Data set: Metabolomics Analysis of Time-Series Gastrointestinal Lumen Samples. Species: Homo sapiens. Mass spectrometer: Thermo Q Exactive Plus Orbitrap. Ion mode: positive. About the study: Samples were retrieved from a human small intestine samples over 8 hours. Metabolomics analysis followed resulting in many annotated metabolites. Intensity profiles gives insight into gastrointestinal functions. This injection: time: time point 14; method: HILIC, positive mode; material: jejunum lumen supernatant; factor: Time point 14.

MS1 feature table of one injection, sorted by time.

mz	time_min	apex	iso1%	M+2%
88.0759	8.31	2.4e6	-	-
272.1613	8.31	6.3e5	12	11
214.1452	8.31	5.1e5	-	-
83.0605	8.32	1.1e6	-	-
302.1242	8.33	4.2e5	-	-
258.1344	8.34	7.2e5	14	-
456.3193	8.34	4.9e5	22	-
214.1503	8.34	4.8e5	-	-
276.1563	8.34	3.8e5	-	-
333.1778	8.34	2.4e5	-	-
118.0654	8.34	2.2e6	-	-
118.0615	8.34	2.1e6	-	-
115.1233	8.34	1.2e6	-	-
306.1668	8.34	6.0e5	-	-
327.0696	8.34	3.8e5	-	-
350.1457	8.34	3.5e5	-	-
144.1387	8.34	2.4e5	-	-
118.0865	8.35	1.9e6	-	-
114.0916	8.35	8.8e5	-	-
246.1456	8.35	7.2e5	-	-
117.1389	8.35	6.3e5	-	-
289.1403	8.36	5.8e5	6	-
200.1764	8.36	4.4e5	-	-
125.0972	8.37	1.1e6	-	-
100.1123	8.37	6.3e5	-	-
362.1931	8.37	5.2e5	-	-
206.1029	8.37	4.6e5	-	-
479.1384	8.37	4.5e5	24	-
266.1031	8.37	3.3e5	13	-
375.1887	8.38	3.4e5	-	-
102.0552	8.38	6.6e5	-	-
259.1301	8.38	4.0e5	-	-
164.0298	8.38	3.4e5	-	-
397.1707	8.38	3.4e5	-	-
270.1654	8.38	2.8e5	-	-
382.2458	8.38	2.7e5	-	-
489.2835	8.39	1.6e6	62	-
294.1458	8.39	1.2e6	14	-
107.0867	8.39	4.1e5	-	-
79.0916	8.39	4.0e5	-	-
527.1600	8.39	3.1e5	26	-
310.1406	8.40	8.1e5	16	-
112.0872	8.40	7.8e5	4	-
273.0590	8.40	2.6e5	-	-
332.1229	8.40	2.4e5	-	-
269.1140	8.42	1.1e6	13	-
247.1297	8.42	8.3e5	12	29
291.0960	8.42	4.2e5	-	-
244.1301	8.42	3.6e5	-	-
288.1562	8.42	7.7e5	-	-
369.1756	8.42	3.7e5	-	-
330.1672	8.42	3.2e5	-	-
347.1936	8.42	3.1e5	-	-
292.2029	8.42	2.6e5	-	-
412.1814	8.43	5.1e5	18	-
102.1280	8.44	1.8e6	-	-
355.1598	8.44	1.4e6	13	-
510.2548	8.44	3.5e5	24	-
576.3006	8.44	3.2e5	14	-
598.2824	8.44	2.5e5	-	-
488.2727	8.44	2.5e5	-	-
333.1778	8.45	2.4e6	13	-
320.1614	8.45	6.8e5	18	-
336.1563	8.45	4.5e5	-	-
211.0719	8.46	3.1e5	-	-
596.3312	8.46	2.8e5	51	-
88.0760	8.46	2.3e6	-	-
155.0931	8.46	9.0e5	-	-
88.1123	8.46	6.0e5	-	-
183.0746	8.46	4.2e5	-	-
311.1247	8.46	3.0e5	-	-
205.1189	8.47	1.3e6	8	-
273.1089	8.47	1.2e6	12	-
400.2201	8.47	1.2e6	16	-
276.1563	8.47	6.7e5	6	-
296.1249	8.47	6.7e5	-	-
100.1123	8.47	6.6e5	-	-
422.2020	8.47	5.9e5	-	-
396.1867	8.47	4.5e5	-	-
318.1071	8.47	3.1e5	-	-
232.1298	8.47	2.8e5	-	-
298.1382	8.47	2.7e5	-	-
265.1225	8.48	1.2e6	-	-
114.0917	8.49	9.0e5	-	-
306.1668	8.49	8.1e5	12	-
70.0654	8.49	5.1e5	-	-
300.1087	8.49	2.5e5	-	-
77.0388	8.50	1.5e6	-	-
76.0395	8.50	5.1e5	-	-
401.2042	8.50	2.5e5	-	-
328.1490	8.50	2.5e5	-	-
115.1233	8.50	1.1e6	-	-
303.1672	8.50	3.5e5	-	-
381.0805	8.50	3.3e5	-	-
325.1493	8.50	2.9e5	-	-
318.1669	8.50	2.9e5	-	-
155.0932	8.51	1.9e6	8	-
258.1109	8.51	1.1e6	9	-
76.0395	8.51	7.1e5	-	-
110.0716	8.51	3.3e5	-	-
